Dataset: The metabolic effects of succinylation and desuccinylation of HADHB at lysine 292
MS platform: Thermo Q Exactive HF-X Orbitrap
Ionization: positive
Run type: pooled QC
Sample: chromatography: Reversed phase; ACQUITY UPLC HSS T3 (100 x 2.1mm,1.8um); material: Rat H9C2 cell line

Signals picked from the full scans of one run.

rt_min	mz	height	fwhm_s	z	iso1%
1.98	100.113	1.7e6	7	-	-
1.98	140.069	1.6e6	34	-	-
1.98	253.118	1.2e6	10	-	-
1.98	174.149	9.4e5	4	-	-
1.98	406.193	9.3e5	3	-	-
1.98	315.064	9.1e5	8	-	-
1.98	208.789	8.2e5	6	-	-
1.98	75.058	8.2e5	13	-	-
1.98	578.963	8.2e5	3	-	-
1.99	196.097	8.8e6	5	-	-
1.99	434.473	4.3e6	4	-	-
1.99	434.222	4.1e6	4	2	36
1.99	233.078	2.4e6	7	-	-
1.99	170.562	2.4e6	8	-	-
1.99	85.076	2.3e6	5	-	-
1.99	258.075	2.2e6	10	-	-
1.99	412.714	1.5e6	3	-	-
1.99	233.159	1.4e6	8	-	-
1.99	179.070	1.1e6	7	-	-
1.99	158.986	8.8e5	22	-	-
1.99	201.148	8.7e5	3	-	-
1.99	142.086	8.0e5	13	-	-
1.99	102.111	7.6e5	14	-	-
1.99	780.027	7.6e5	7	-	-
2.00	184.097	5.5e6	9	-	-
2.00	461.211	5.1e6	7	1	19
2.00	194.118	3.3e6	23	-	-
2.00	264.081	3.0e6	8	-	-
2.00	178.549	2.5e6	7	-	-
2.00	460.192	2.1e6	4	-	-
2.00	512.266	1.6e6	5	-	-
2.00	112.896	1.1e6	25	-	-
2.00	412.465	8.3e5	4	-	-
2.02	212.150	2.4e6	6	-	-
2.02	158.035	1.7e6	7	-	-
2.02	113.108	1.3e6	25	-	-
2.02	372.014	8.4e5	6	-	-
2.03	433.900	1.5e6	3	-	-
2.03	391.285	1.0e6	25	-	-
2.04	232.154	9.4e6	11	-	-
